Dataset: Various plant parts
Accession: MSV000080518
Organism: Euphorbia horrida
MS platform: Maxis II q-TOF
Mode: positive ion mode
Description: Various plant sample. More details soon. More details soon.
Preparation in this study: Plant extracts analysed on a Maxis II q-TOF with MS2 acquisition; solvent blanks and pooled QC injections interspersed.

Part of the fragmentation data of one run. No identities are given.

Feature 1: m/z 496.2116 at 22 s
strong (>30%): 185.082
medium (5-30%): 227.092 317.123 209.082 281.102 133.050 347.134 186.085 299.113 115.039
weak (<5%): 311.113 197.081 251.092 318.126 282.105 228.095 210.085 496.205 153.055

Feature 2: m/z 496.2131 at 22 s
strong (>30%): 185.082
medium (5-30%): 227.092 317.124 281.103 209.082 347.134 133.050 186.085 299.114 115.039 311.114 197.081
weak (<5%): 318.126 282.106 251.092 228.096 210.084 348.137 153.055

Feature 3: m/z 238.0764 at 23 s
strong (>30%): 192.066
medium (5-30%): 146.061 164.071 174.055 193.071
weak (<5%): 220.063

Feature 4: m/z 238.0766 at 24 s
strong (>30%): 192.066
medium (5-30%): 146.061 164.071 193.069 174.056
weak (<5%): 220.062

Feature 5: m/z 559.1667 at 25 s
strong (>30%): 280.083 192.067 238.072
medium (5-30%): 220.061 281.086 262.073 193.069 239.077
weak (<5%): 282.100 146.061 164.071 133.087 263.076 240.077

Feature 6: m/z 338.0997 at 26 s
strong (>30%): 292.068
medium (5-30%): 274.057 293.070 225.149 223.133 207.139 143.144 294.067 275.060 314.028
weak (<5%): 243.159 276.055 161.157 179.143 177.127 125.134 174.978 116.001 296.067 260.185 320.071 321.056 242.173

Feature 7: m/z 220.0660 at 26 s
strong (>30%): 192.067 146.060
medium (5-30%): 164.072 174.053 202.930 201.976 202.973 148.040 201.924 183.964 198.929 184.908 129.092 167.107 202.147 166.962 191.991 200.925 193.069
weak (<5%): 197.938 184.972 149.097 203.064 173.921 167.138 165.900 157.049 129.057 110.062 105.091 123.120 136.055 211.968 130.091 185.114 87.083

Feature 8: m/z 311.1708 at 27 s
strong (>30%): 293.154 265.158 195.111 293.070
medium (5-30%): 218.045 192.067 281.154 223.113 238.071 251.144 167.072 294.158 263.145 251.108 249.127 209.096 252.086 223.149 235.112 183.117 265.119 247.151 163.075 275.142 169.100 137.095 170.109 211.113 207.118 266.162 283.175 213.119 143.084 177.163 250.137 221.098

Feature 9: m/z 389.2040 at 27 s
strong (>30%): 311.165 371.229 329.176 133.086 293.154 177.112
medium (5-30%): 89.059 283.172 312.167 267.140 265.159 372.231 330.177 275.139 211.113 197.084 223.113 294.156 239.144 221.139 269.156 177.164 353.174 241.123 251.144 225.130 209.097
weak (<5%): 187.111 134.089 371.183 227.107 269.116 199.114 213.129 281.153 268.147

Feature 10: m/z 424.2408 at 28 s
strong (>30%): 311.165 293.155
medium (5-30%): 329.175 312.168 389.197 371.186 294.158 390.200 265.159
weak (<5%): 353.175 330.180 283.168 267.139 137.097 313.171 275.144 133.086 159.083

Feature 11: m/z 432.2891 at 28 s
strong (>30%): 415.254 133.086 177.112
medium (5-30%): 89.060 416.259 221.139 406.047 378.054 360.040 327.202 371.227 134.089
weak (<5%): 407.051 417.257 178.116 283.182 309.191 413.272 238.073 265.165 388.036 430.214 131.071 119.087 192.068 175.100 135.080 416.035 87.043 379.054

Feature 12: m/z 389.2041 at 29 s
strong (>30%): 311.164 329.175 293.154
medium (5-30%): 371.227 267.139 133.086 312.167 265.159 283.169 177.112 330.178 275.143 211.112 294.160 89.060 372.228 371.186 241.122 223.112 251.142 225.128 239.143 177.165 269.155 353.174 199.114
weak (<5%): 187.112 221.138 247.147 245.119 268.144 313.171 173.098 185.097 287.128 269.118

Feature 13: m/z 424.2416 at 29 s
strong (>30%): 311.165
medium (5-30%): 293.154 312.168 389.197 329.175 371.186 294.158 390.198 330.179 265.159 353.173 283.170
weak (<5%): 267.138 137.096 275.143 223.112 313.170 372.187 211.113

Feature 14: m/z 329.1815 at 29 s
strong (>30%): 293.154 311.165
medium (5-30%): 294.157 265.159 312.170 137.096 185.132 283.170 223.111 251.145 195.118 237.164 143.087 207.117 247.147 209.095
weak (<5%): 243.102 275.142 251.106 171.119 159.083 235.113 195.175 171.080 187.111 133.088 260.120 177.164 211.111 170.107 295.159 224.118 250.135 169.101 217.123 83.051

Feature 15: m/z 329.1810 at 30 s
strong (>30%): 293.154 311.165
medium (5-30%): 294.156 265.159 312.168 137.096 185.133 283.171 223.110 195.117 143.086 243.105 275.144 159.080 251.104
weak (<5%): 217.124 195.175 251.142 237.164 266.160 235.115 171.115 239.143 237.126 207.115 186.138 161.096 247.146 281.154 197.096 157.101 171.079 211.111 263.141 249.126 173.095

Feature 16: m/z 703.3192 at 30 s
strong (>30%): 280.082
medium (5-30%): 238.072 192.066 281.086 311.163 389.196 220.062 262.071
weak (<5%): 329.175 193.069 390.202 293.154 239.074 312.165 371.190

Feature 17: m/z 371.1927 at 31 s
strong (>30%): 311.165 293.154
medium (5-30%): 329.176 312.166 283.170 265.156 278.189 211.113 294.159 239.106 133.085 275.145 330.174 241.124 223.113 177.112 295.167 267.139 235.154 327.200 251.149 353.177 269.121
weak (<5%): 195.114 253.158 335.169 355.199 253.119 89.059 225.126 187.110 266.162 219.120 263.145 227.107 221.140

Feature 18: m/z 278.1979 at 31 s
strong (>30%): 233.134 117.070
medium (5-30%): 105.070 91.054 191.087 192.066 234.137 238.072 155.086 205.102 218.110 179.086
weak (<5%): 84.080 129.070 178.079 193.101 207.118 118.073 146.060 106.073

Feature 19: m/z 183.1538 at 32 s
strong (>30%): 156.139 72.081
medium (5-30%): 157.142 85.064

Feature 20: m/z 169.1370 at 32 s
strong (>30%): 142.123 128.019 141.054 169.133
medium (5-30%): 72.080 110.009 146.031 126.032 151.036 109.028 129.022 111.011 152.067 152.106 143.124 100.030 126.091
weak (<5%): 153.100 147.030 151.075 107.085 123.081 142.054 152.074 123.015 100.039 152.061 86.992 100.023 124.021 151.094 125.900 96.991 85.064 139.046

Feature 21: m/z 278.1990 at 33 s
strong (>30%): 233.134
medium (5-30%): 117.070 105.070 91.054 191.086 234.137 155.086 205.102 179.086
weak (<5%): 218.110 192.066 84.081 178.078 129.070 192.090 238.071 118.073

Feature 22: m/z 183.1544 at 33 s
strong (>30%): 156.139 72.081
medium (5-30%): 157.141
weak (<5%): 85.065 73.084

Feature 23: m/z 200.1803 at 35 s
strong (>30%): 183.150 156.139
medium (5-30%): 72.081 184.152 157.142
weak (<5%): 85.063

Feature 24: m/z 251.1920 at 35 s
strong (>30%): 192.067
medium (5-30%): 70.047 155.107 117.094 217.066 234.077 73.094 233.110 101.060 109.064 97.099 174.054 206.165 171.022 179.155 193.125 215.105 129.091 146.066 152.108 89.055 98.063 147.024 248.289 183.144 193.059 192.141 216.083 112.058 215.143 132.101 234.099 234.160 105.068 137.096 148.065

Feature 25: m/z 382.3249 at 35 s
strong (>30%): 183.150
medium (5-30%): 156.139 184.153
weak (<5%): 72.080 157.141

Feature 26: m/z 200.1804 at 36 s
strong (>30%): 183.150 156.139
medium (5-30%): 72.080 184.153 157.142

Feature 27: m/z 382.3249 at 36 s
strong (>30%): 183.150
medium (5-30%): 156.139 184.153
weak (<5%): 72.080 157.142

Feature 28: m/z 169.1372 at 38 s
strong (>30%): 142.123 169.134
medium (5-30%): 72.081 128.020 141.054 146.029 143.124 110.007 126.091
weak (<5%): 126.030 111.009 151.111 151.069 109.064

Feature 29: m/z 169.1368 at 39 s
strong (>30%): 142.123
medium (5-30%): 72.080 128.021 110.010 141.053 146.030 85.063 128.039
weak (<5%): 143.127 107.960 109.062 126.028 126.095 147.029 109.029 100.026 91.062 143.152

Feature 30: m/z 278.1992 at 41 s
strong (>30%): 233.134
medium (5-30%): 117.070 105.070 91.054 191.087 234.137 155.086 205.102 218.110 179.086
weak (<5%): 84.080 129.070 178.078 192.091

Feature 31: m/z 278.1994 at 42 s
strong (>30%): 233.134
medium (5-30%): 117.070 105.070 91.054 234.137 191.086 155.086 205.102 218.109 179.086
weak (<5%): 84.081 129.071 178.079 192.090 193.102 118.074

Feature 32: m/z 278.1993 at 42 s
strong (>30%): 233.134
medium (5-30%): 117.070 105.070 91.054 191.086 234.137 155.086 205.102 179.086 218.110
weak (<5%): 84.080 129.070 178.079 192.091 207.117 193.101 118.073

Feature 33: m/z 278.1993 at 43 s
strong (>30%): 233.134
medium (5-30%): 117.070 105.070 91.054 191.086 234.137 155.086 205.102 218.110 179.086
weak (<5%): 84.080 129.070 178.079 192.090 118.073

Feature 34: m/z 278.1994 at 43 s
strong (>30%): 233.134
medium (5-30%): 117.070 105.070 91.054 234.137 191.086 155.086
weak (<5%): 205.102 218.110 179.086 84.080 178.078 129.070 192.090

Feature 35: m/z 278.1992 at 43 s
strong (>30%): 233.135
medium (5-30%): 117.070 105.070 91.054 191.087 234.137 155.086 205.101 179.086 218.110
weak (<5%): 84.081 178.079 129.070 192.090

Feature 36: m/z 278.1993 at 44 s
strong (>30%): 233.134
medium (5-30%): 117.070 105.070 91.054 191.087 234.137 155.086 205.102 179.086 218.110
weak (<5%): 84.081 129.069 178.078 192.090 207.117 204.094

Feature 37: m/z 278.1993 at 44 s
strong (>30%): 233.135
medium (5-30%): 117.070 105.070 91.054 191.087 234.137 155.086 205.101 218.111 179.086
weak (<5%): 84.080 178.078 192.090 129.070 118.073 193.102

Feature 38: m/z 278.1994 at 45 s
strong (>30%): 233.135
medium (5-30%): 117.070 105.070 91.054 191.087 234.137 155.087 205.103 218.110 179.086
weak (<5%): 84.080 129.070 178.078 192.091 207.117 193.102 204.095

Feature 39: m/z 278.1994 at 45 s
strong (>30%): 233.134
medium (5-30%): 117.070 105.070 91.054 191.087 234.137 155.087 205.102 218.110 179.086
weak (<5%): 84.080 129.070 178.078 192.091 193.101

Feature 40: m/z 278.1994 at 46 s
strong (>30%): 233.134
medium (5-30%): 117.070 105.070 91.054 191.087 234.137 155.086 205.102 218.110 179.086
weak (<5%): 84.080 129.070 192.091 178.079 118.073 204.094 193.101
